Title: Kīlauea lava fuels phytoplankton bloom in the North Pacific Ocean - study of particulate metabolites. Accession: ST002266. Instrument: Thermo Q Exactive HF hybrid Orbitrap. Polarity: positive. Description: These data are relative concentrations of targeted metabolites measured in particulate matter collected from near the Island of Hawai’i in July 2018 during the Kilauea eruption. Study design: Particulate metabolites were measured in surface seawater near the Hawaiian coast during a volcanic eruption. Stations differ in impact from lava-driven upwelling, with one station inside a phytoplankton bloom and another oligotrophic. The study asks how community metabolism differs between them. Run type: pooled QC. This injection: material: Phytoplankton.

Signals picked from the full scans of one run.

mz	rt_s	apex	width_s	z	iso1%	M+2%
95.050	582	1.6e5	6	-	-	-
94.547	584	1.9e5	7	-	-	-
325.201	584	4.9e4	4	-	-	-
188.563	584	1.5e5	2	-	-	-
214.253	585	7.0e4	4	-	-	-
167.548	585	5.1e4	2	-	-	-
149.060	585	8.0e4	4	-	-	-
183.989	585	3.8e4	10	-	-	-
156.991	586	1.8e5	2	-	-	-
102.092	586	8.8e4	6	-	-	-
200.991	586	3.6e4	5	-	-	-
275.164	586	3.5e4	3	-	-	-
94.546	586	1.9e5	40	-	-	-
179.126	587	3.6e4	260	-	-	-
102.041	587	7.4e4	6	-	-	-
293.211	588	1.8e5	3	1	21	-
167.548	588	6.3e4	7	-	-	-
304.285	588	9.2e4	3	-	-	-
122.557	588	5.2e4	13	-	-	-
111.021	588	5.6e5	20	-	-	-
209.077	588	7.9e4	12	-	-	-
102.092	589	9.0e4	2	-	-	-
332.279	589	5.3e4	3	-	-	-
297.242	589	4.7e4	4	-	-	-
144.970	589	4.4e4	3	-	-	-
279.232	589	4.3e4	4	-	-	-
131.035	589	3.9e4	23	-	-	-
200.991	589	3.6e4	4	-	-	-
249.185	590	4.1e4	10	-	-	-
156.984	590	6.6e5	653	-	-	-
111.522	590	6.1e4	16	-	-	-
299.258	591	4.1e4	2	-	-	-
102.092	591	1.1e5	2	-	-	-
199.988	592	5.9e5	6	1	5	-
334.872	592	3.9e4	35	-	-	-
123.041	592	7.2e5	9	-	-	-
280.191	592	2.4e5	3	1	18	-
188.563	592	1.7e5	8	-	-	-
95.050	592	1.5e5	10	-	-	-
209.077	593	7.6e4	3	-	-	-
234.162	593	4.7e4	3	-	-	-
267.172	593	4.5e4	3	-	-	-
209.154	593	4.2e4	5	-	-	-
156.991	594	1.7e5	6	-	-	-
200.991	594	4.9e4	6	-	-	-
102.092	594	9.1e4	5	-	-	-
144.996	594	3.6e4	16	-	-	-
111.522	594	4.6e4	3	-	-	-
200.201	595	1.2e5	3	-	-	-
222.607	595	4.6e4	2	-	-	-
95.050	595	1.4e5	4	-	-	-
114.017	595	3.7e4	30	-	-	-
188.563	595	1.7e5	5	-	-	-
209.077	595	6.3e4	2	-	-	-
257.211	596	3.5e4	3	-	-	-
111.541	597	2.8e5	196	-	-	-
122.538	597	4.0e4	4	-	-	-
349.214	597	4.4e4	4	-	-	-
209.077	598	7.3e4	5	-	-	-
169.009	598	5.3e4	3	-	-	-
199.988	599	5.6e5	4	1	5	-
277.180	599	7.6e4	3	-	-	-
295.190	599	7.2e4	3	-	-	-
95.050	600	1.3e5	7	-	-	-
366.241	600	3.5e4	4	-	-	-
122.557	600	4.6e4	5	-	-	-
144.995	600	4.2e4	9	-	-	-
237.149	600	3.6e4	3	-	-	-
188.563	601	1.5e5	1	-	-	-
131.035	601	4.6e4	2	-	-	-
200.991	601	3.8e4	4	-	-	-
274.035	601	3.5e4	4	-	-	-
295.227	601	4.8e4	12	-	-	-
222.113	601	1.4e5	851	1	12	-
331.203	602	4.0e4	5	-	-	-
302.305	602	2.9e5	4	1	19	-
315.196	602	1.0e5	3	-	-	-
123.041	603	7.0e5	5	-	-	-
156.991	603	1.8e5	5	-	-	-
188.563	603	1.5e5	3	-	-	-
304.690	603	4.7e4	14	-	-	-
111.021	604	5.0e5	39	-	-	-
154.005	604	5.7e4	350	-	-	-
172.956	604	4.8e5	32	-	-	-
102.043	604	5.0e4	16	-	-	-
279.159	605	3.5e5	3	1	19	-
156.991	605	1.7e5	4	-	-	-
190.050	605	1.4e5	3	-	-	-
167.034	605	9.9e4	2	-	-	-
111.522	605	5.2e4	19	-	-	-
124.041	606	8.7e4	7	-	-	-
209.077	606	7.6e4	6	-	-	-
269.211	607	6.4e5	3	1	18	-
223.206	607	1.7e5	3	1	18	-
102.092	607	8.6e4	6	-	-	-
291.193	607	5.5e4	3	-	-	-
195.109	607	3.5e4	2	-	-	-
155.107	607	2.1e5	3	1	10	-
251.200	607	1.5e5	3	1	12	-
131.035	607	4.9e4	2	-	-	-
